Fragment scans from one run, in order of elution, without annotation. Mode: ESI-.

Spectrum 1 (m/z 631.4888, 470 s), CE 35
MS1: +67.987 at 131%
242.0895 -> I=10, 281.2472 -> I=100, 464.2200 -> I=11, 563.5046 -> I=20, 628.0677 -> I=11, 628.2883 -> I=11, 631.4899 -> I=100

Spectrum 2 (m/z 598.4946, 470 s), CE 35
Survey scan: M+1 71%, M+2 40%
117.0631 -> I=34, 174.9550 -> I=32, 229.2203 -> I=32, 263.8070 -> I=34, 311.7166 -> I=31, 433.1086 -> I=31, 444.2333 -> I=34, 463.2720 -> I=100

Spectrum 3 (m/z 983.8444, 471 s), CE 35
99.0306 -> I=10, 111.9729 -> I=14, 121.9019 -> I=17, 129.8829 -> I=16, 132.9333 -> I=17, 190.8193 -> I=22, 192.2401 -> I=18, 223.0935 -> I=21, 255.2324 -> I=65, 281.2471 -> I=41, 299.2588 -> I=21, 307.2494 -> I=22, 346.6708 -> I=21, 353.7034 -> I=25, 487.5956 -> I=23, 537.4868 -> I=100, 866.6815 -> I=23

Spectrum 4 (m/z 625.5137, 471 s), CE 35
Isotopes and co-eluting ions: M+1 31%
76.1004 -> I=41, 94.9261 -> I=39, 104.9757 -> I=43, 315.0605 -> I=62, 400.0154 -> I=50, 426.6912 -> I=59, 447.1569 -> I=79, 579.2558 -> I=100

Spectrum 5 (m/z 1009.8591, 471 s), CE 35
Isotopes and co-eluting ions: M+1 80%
119.0920 -> I=8, 123.8434 -> I=8, 126.0763 -> I=8, 153.0562 -> I=9, 163.8045 -> I=12, 176.8430 -> I=11, 195.8244 -> I=10, 216.0605 -> I=10, 241.2797 -> I=11, 265.7169 -> I=13, 281.2469 -> I=100, 299.2571 -> I=24, 481.9622 -> I=12, 489.9120 -> I=12, 511.8595 -> I=13, 563.5026 -> I=92, 740.1993 -> I=13, 833.7581 -> I=14

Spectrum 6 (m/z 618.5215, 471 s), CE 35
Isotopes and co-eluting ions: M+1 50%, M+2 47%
83.9659 -> I=20, 93.9754 -> I=22, 269.8749 -> I=22, 302.7135 -> I=21, 416.7464 -> I=26, 480.2939 -> I=42, 481.2986 -> I=39, 482.2965 -> I=83, 556.3121 -> I=31, 572.3461 -> I=100, 582.5461 -> I=37, 618.5262 -> I=51

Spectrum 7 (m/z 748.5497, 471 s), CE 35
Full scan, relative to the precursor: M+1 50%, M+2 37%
84.0796 -> I=13, 104.0503 -> I=20, 125.9434 -> I=20, 135.0311 -> I=22, 229.1689 -> I=36, 239.0840 -> I=32, 240.7654 -> I=30, 281.2474 -> I=100, 454.8555 -> I=41, 491.4049 -> I=32, 507.1258 -> I=32, 561.8936 -> I=37, 563.5025 -> I=77, 615.6337 -> I=34, 748.5396 -> I=54

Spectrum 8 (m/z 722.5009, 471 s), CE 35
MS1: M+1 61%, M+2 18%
93.9862 -> I=12, 100.9337 -> I=100, 115.9208 -> I=67, 158.9757 -> I=98, 211.1034 -> I=15, 255.2341 -> I=19, 334.8097 -> I=15, 374.0163 -> I=18, 537.4902 -> I=34, 690.6858 -> I=14

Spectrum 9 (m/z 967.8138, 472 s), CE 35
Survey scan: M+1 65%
102.9789 -> I=17, 155.8005 -> I=24, 207.0568 -> I=28, 281.2474 -> I=100, 362.7724 -> I=35, 434.3076 -> I=35, 563.5027 -> I=88, 643.1125 -> I=29

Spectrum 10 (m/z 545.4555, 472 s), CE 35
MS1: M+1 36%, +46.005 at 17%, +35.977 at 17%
296.9261 -> I=3, 481.2971 -> I=10, 487.4137 -> I=16, 499.3078 -> I=15, 533.0923 -> I=3, 545.4553 -> I=100

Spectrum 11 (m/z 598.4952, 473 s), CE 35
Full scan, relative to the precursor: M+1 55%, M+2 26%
141.1777 -> I=33, 153.0225 -> I=37, 153.8551 -> I=36, 208.8316 -> I=39, 240.9491 -> I=40, 411.3716 -> I=41, 539.8777 -> I=42, 554.3693 -> I=100

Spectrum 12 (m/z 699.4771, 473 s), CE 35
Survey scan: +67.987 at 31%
112.9858 -> I=62, 154.9749 -> I=17, 161.8970 -> I=18, 170.1094 -> I=18, 281.2492 -> I=100, 319.6669 -> I=21, 464.7178 -> I=21, 468.1604 -> I=20, 554.9059 -> I=20, 563.5110 -> I=23, 563.5768 -> I=20, 631.4938 -> I=65

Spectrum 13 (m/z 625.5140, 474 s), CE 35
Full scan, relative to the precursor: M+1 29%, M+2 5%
250.8317 -> I=53, 293.1740 -> I=96, 361.8755 -> I=52, 447.1579 -> I=100, 474.7871 -> I=60, 579.2538 -> I=89

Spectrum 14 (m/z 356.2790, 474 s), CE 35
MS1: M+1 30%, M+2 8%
65.0610 -> I=8, 264.8698 -> I=11, 306.1241 -> I=10, 356.2792 -> I=100

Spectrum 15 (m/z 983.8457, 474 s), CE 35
97.9094 -> I=45, 104.9124 -> I=46, 123.0587 -> I=59, 143.8364 -> I=53, 164.9342 -> I=60, 173.9692 -> I=57, 255.2316 -> I=100, 445.2475 -> I=78, 537.4865 -> I=81, 694.2304 -> I=81, 949.1008 -> I=84

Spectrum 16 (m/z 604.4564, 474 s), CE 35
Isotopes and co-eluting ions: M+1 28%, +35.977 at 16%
100.9329 -> I=45, 115.9202 -> I=23, 158.0134 -> I=8, 158.9746 -> I=53, 159.1911 -> I=8, 221.7637 -> I=8, 255.2316 -> I=18, 281.1660 -> I=8, 305.6988 -> I=10, 356.2792 -> I=88, 357.2822 -> I=100, 450.4753 -> I=8

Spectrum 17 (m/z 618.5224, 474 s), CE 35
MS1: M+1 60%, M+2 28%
102.8936 -> I=48, 124.0504 -> I=45, 189.8585 -> I=50, 255.7699 -> I=59, 362.1312 -> I=50, 441.0536 -> I=56, 482.2974 -> I=100, 572.3416 -> I=86

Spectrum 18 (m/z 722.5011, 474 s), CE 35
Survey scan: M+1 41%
100.9337 -> I=100, 115.9205 -> I=64, 158.9754 -> I=83, 277.9189 -> I=34, 441.4835 -> I=39

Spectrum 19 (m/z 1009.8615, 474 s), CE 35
102.9957 -> I=43, 112.1003 -> I=66, 165.8750 -> I=72, 211.0537 -> I=82, 251.8738 -> I=99, 253.8941 -> I=69, 345.0758 -> I=77, 356.2855 -> I=71, 425.2565 -> I=83, 440.1911 -> I=100, 441.7797 -> I=80, 701.8301 -> I=84

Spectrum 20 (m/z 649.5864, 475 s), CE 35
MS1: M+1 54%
85.0530 -> I=70, 85.0823 -> I=76, 85.8857 -> I=67, 91.9128 -> I=76, 156.8675 -> I=86, 202.0840 -> I=72, 242.7841 -> I=70, 340.8365 -> I=67, 340.8608 -> I=77, 366.9327 -> I=91, 434.4615 -> I=82, 481.3560 -> I=76, 583.2062 -> I=100

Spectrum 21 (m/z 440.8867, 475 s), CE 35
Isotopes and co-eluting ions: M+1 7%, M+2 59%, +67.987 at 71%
146.9603 -> I=25, 174.9551 -> I=100, 232.9100 -> I=7, 284.2851 -> I=7, 304.9127 -> I=74, 393.9521 -> I=7

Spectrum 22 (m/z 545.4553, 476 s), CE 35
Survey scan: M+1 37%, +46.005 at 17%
96.0948 -> I=5, 325.7106 -> I=6, 481.2956 -> I=10, 487.4151 -> I=17, 499.3077 -> I=21, 501.1932 -> I=5, 538.4473 -> I=6, 545.4557 -> I=100

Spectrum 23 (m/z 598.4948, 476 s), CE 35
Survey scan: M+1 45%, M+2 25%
82.7372 -> I=26, 122.7856 -> I=19, 139.8161 -> I=21, 140.7075 -> I=24, 158.6384 -> I=19, 171.8740 -> I=20, 173.4017 -> I=100, 173.4114 -> I=90, 463.2719 -> I=62

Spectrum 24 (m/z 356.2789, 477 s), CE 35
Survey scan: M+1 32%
111.9698 -> I=11, 123.8342 -> I=11, 126.8567 -> I=9, 140.1377 -> I=10, 159.9064 -> I=10, 231.2681 -> I=11, 252.9166 -> I=12, 351.2455 -> I=12, 356.2791 -> I=100

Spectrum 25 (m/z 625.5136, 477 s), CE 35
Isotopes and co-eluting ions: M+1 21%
225.1580 -> I=100, 330.9325 -> I=86, 486.8101 -> I=94, 582.4894 -> I=95

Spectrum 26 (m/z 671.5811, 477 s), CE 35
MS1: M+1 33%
99.9907 -> I=90, 189.2172 -> I=90, 206.1973 -> I=81, 258.7974 -> I=91, 281.2656 -> I=92, 296.7528 -> I=100, 316.1548 -> I=90, 655.3616 -> I=82

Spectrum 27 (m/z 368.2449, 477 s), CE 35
76.0266 -> I=19, 88.0949 -> I=19, 108.8972 -> I=19, 194.2289 -> I=19, 199.0445 -> I=23, 224.0768 -> I=66, 257.8854 -> I=23, 296.0966 -> I=67, 323.8542 -> I=20, 324.0918 -> I=100

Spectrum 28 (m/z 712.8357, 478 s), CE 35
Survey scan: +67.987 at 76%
85.1214 -> I=20, 87.9356 -> I=22, 94.1310 -> I=22, 174.9564 -> I=84, 213.7724 -> I=26, 267.2155 -> I=20, 298.8978 -> I=22, 304.9150 -> I=100, 372.9030 -> I=38, 377.3810 -> I=21, 403.8320 -> I=24, 478.0587 -> I=27

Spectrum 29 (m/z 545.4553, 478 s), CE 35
73.0706 -> I=18, 92.9954 -> I=17, 189.2155 -> I=18, 250.0802 -> I=19, 289.1204 -> I=16, 291.7487 -> I=18, 481.2967 -> I=44, 487.4122 -> I=20, 499.3075 -> I=65, 545.4555 -> I=100

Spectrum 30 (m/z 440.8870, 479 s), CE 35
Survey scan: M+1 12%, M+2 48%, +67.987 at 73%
72.1040 -> I=6, 79.1092 -> I=7, 81.0864 -> I=5, 146.9604 -> I=40, 174.9552 -> I=100, 193.0868 -> I=9, 193.8473 -> I=6, 242.2268 -> I=6, 258.1605 -> I=6, 304.9128 -> I=86, 319.2718 -> I=5, 355.9537 -> I=6, 360.0158 -> I=6, 406.8901 -> I=6

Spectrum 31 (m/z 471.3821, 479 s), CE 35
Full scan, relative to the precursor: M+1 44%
79.9038 -> I=7, 82.0283 -> I=7, 139.0058 -> I=8, 255.3047 -> I=7, 420.0327 -> I=6, 459.0721 -> I=7, 467.6668 -> I=6, 469.1303 -> I=6, 471.3826 -> I=100

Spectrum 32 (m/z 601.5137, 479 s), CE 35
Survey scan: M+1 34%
101.0870 -> I=88, 116.0201 -> I=93, 121.9516 -> I=90, 126.1676 -> I=90, 140.1190 -> I=96, 492.5290 -> I=94, 494.6829 -> I=100

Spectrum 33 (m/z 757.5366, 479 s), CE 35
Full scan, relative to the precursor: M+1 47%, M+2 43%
88.0863 -> I=36, 115.0091 -> I=55, 160.9636 -> I=57, 342.9462 -> I=100, 394.3278 -> I=88, 439.7503 -> I=80, 441.1620 -> I=80, 457.5378 -> I=83, 575.3437 -> I=84

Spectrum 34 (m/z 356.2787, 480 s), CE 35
152.1373 -> I=39, 153.0774 -> I=31, 259.8572 -> I=35, 269.0994 -> I=34, 329.9115 -> I=36, 356.2788 -> I=100

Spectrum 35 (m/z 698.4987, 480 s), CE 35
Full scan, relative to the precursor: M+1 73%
96.9352 -> I=16, 100.9337 -> I=61, 115.9209 -> I=41, 158.9756 -> I=100, 270.9410 -> I=16, 435.5147 -> I=19, 444.0418 -> I=19, 537.3664 -> I=15, 611.1093 -> I=16

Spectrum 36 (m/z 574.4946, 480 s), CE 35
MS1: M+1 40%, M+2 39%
73.8807 -> I=72, 99.1208 -> I=73, 122.1454 -> I=78, 126.8391 -> I=67, 163.2049 -> I=83, 343.3341 -> I=89, 472.1965 -> I=77, 518.4006 -> I=72, 574.4962 -> I=100

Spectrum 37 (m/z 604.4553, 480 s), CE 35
156.8374 -> I=11, 170.9909 -> I=12, 238.2129 -> I=12, 353.7290 -> I=12, 356.2791 -> I=100, 398.3796 -> I=12, 400.9999 -> I=14

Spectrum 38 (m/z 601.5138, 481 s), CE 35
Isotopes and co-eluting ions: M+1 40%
138.9186 -> I=84, 141.0217 -> I=92, 207.8676 -> I=99, 266.0845 -> I=97, 448.2956 -> I=100, 505.4671 -> I=89, 591.7847 -> I=100

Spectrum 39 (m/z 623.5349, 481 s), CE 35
79.0216 -> I=85, 84.0086 -> I=100, 108.9525 -> I=83, 216.8672 -> I=83, 252.9953 -> I=83, 516.4252 -> I=93, 598.7147 -> I=85

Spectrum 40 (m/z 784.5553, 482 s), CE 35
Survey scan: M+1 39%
144.9533 -> I=62, 164.1320 -> I=71, 169.9853 -> I=77, 187.1248 -> I=79, 339.7072 -> I=94, 342.7491 -> I=100

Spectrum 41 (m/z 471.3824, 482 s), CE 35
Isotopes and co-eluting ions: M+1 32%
69.1015 -> I=6, 95.0857 -> I=5, 105.8504 -> I=5, 139.0066 -> I=15, 140.9032 -> I=5, 143.0359 -> I=5, 201.0907 -> I=9, 215.8475 -> I=5, 273.9542 -> I=6, 324.3519 -> I=5, 360.7325 -> I=6, 471.3826 -> I=100

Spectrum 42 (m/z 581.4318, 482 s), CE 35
166.8952 -> I=87, 171.2193 -> I=81, 180.2322 -> I=89, 535.5165 -> I=100

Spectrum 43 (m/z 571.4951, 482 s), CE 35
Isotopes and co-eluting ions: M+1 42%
99.9624 -> I=44, 115.8637 -> I=38, 266.3201 -> I=36, 267.1174 -> I=36, 332.7141 -> I=43, 350.4098 -> I=36, 393.2311 -> I=50, 462.6940 -> I=45, 470.7337 -> I=41, 486.8133 -> I=46, 525.3300 -> I=100

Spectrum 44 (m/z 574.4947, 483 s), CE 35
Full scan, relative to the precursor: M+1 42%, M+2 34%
76.8982 -> I=82, 93.1047 -> I=84, 113.8940 -> I=87, 202.9702 -> I=87, 475.8645 -> I=100

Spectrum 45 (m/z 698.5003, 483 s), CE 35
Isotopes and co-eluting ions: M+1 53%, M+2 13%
100.9337 -> I=97, 110.0749 -> I=11, 112.8894 -> I=11, 115.9166 -> I=10, 115.9208 -> I=42, 158.9757 -> I=100, 214.7991 -> I=12, 541.4429 -> I=12, 576.5312 -> I=11

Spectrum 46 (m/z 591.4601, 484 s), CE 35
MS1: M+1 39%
104.9170 -> I=79, 153.0763 -> I=87, 176.7822 -> I=87, 176.8693 -> I=87, 276.3168 -> I=94, 280.7116 -> I=95, 306.8608 -> I=85, 317.0970 -> I=97, 392.4785 -> I=93, 418.0434 -> I=90, 505.5764 -> I=98, 542.8577 -> I=100

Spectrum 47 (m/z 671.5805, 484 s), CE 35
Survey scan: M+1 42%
86.0144 -> I=92, 156.1933 -> I=100, 161.9339 -> I=82, 284.1211 -> I=95, 307.1605 -> I=94, 415.2440 -> I=87, 542.7561 -> I=94, 555.6666 -> I=89

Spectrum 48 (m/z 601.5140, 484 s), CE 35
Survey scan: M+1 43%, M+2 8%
151.1642 -> I=100, 171.0030 -> I=93, 181.8050 -> I=89, 200.1329 -> I=83, 431.6638 -> I=95

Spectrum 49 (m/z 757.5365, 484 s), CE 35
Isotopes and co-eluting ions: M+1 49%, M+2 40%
86.9036 -> I=50, 92.9305 -> I=54, 99.0951 -> I=55, 104.0796 -> I=52, 147.1702 -> I=70, 158.9741 -> I=90, 182.9331 -> I=90, 186.1721 -> I=84, 201.7941 -> I=84, 202.0156 -> I=86, 279.2617 -> I=93, 390.3658 -> I=100

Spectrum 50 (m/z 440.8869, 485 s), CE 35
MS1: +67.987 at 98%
109.9215 -> I=6, 126.8358 -> I=7, 146.9604 -> I=26, 174.9552 -> I=100, 188.1105 -> I=6, 252.0637 -> I=6, 258.0309 -> I=7, 268.2182 -> I=5, 282.0516 -> I=6, 304.9125 -> I=83

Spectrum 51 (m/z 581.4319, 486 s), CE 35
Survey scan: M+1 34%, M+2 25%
112.9849 -> I=76, 172.9008 -> I=87, 174.7926 -> I=76, 235.9106 -> I=85, 262.3032 -> I=76, 298.1271 -> I=74, 410.0274 -> I=72, 411.7212 -> I=85, 526.7444 -> I=100

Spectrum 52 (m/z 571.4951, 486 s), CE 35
80.9829 -> I=37, 81.9575 -> I=35, 116.0576 -> I=39, 299.0274 -> I=36, 352.8568 -> I=42, 443.6705 -> I=38, 525.3294 -> I=100

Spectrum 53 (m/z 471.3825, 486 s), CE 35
135.8963 -> I=50, 139.0063 -> I=100, 330.6992 -> I=51, 471.3817 -> I=96

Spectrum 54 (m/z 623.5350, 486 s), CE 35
138.0777 -> I=94, 174.9551 -> I=100, 228.2355 -> I=76, 335.3734 -> I=78, 343.0920 -> I=82, 400.7550 -> I=89, 416.9658 -> I=80, 544.3496 -> I=90

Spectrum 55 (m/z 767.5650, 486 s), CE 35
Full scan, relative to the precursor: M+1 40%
99.9772 -> I=43, 134.0059 -> I=52, 140.1197 -> I=47, 155.8076 -> I=58, 175.8656 -> I=55, 188.9949 -> I=58, 222.1118 -> I=65, 227.2725 -> I=100, 255.8293 -> I=64, 593.5160 -> I=83, 646.9039 -> I=77

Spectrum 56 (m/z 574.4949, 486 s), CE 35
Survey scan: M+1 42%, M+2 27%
73.8951 -> I=100, 81.0782 -> I=87, 144.1426 -> I=89, 152.9108 -> I=87, 194.0549 -> I=94

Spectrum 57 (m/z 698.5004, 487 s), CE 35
96.1075 -> I=56, 100.9335 -> I=100, 112.9856 -> I=74, 158.9758 -> I=86, 400.2624 -> I=67, 488.0999 -> I=66, 549.4554 -> I=82, 642.6028 -> I=76

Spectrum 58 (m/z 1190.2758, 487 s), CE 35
148.8851 -> I=63, 174.8867 -> I=79, 211.1097 -> I=66, 848.6848 -> I=100

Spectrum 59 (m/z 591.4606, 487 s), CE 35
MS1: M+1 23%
112.9851 -> I=93, 181.0315 -> I=100, 257.2637 -> I=91, 333.8655 -> I=90, 340.2293 -> I=93, 507.6962 -> I=91

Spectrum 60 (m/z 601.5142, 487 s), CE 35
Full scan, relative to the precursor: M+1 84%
181.1080 -> I=98, 274.1880 -> I=100, 454.6836 -> I=89, 523.2628 -> I=99, 542.7449 -> I=98, 543.8405 -> I=96, 552.4391 -> I=93

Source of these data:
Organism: Homo sapiens
MS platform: Obitrap ID-X Tribrid
Study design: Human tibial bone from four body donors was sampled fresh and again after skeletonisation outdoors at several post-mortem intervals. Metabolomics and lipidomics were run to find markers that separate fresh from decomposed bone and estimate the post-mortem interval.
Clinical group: deceased body donor
Method: HILIC, negative ESI, metabolomics
Decomposition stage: Skeletonised
Time: 834 days post-mortem
Material: tibial bone
Project: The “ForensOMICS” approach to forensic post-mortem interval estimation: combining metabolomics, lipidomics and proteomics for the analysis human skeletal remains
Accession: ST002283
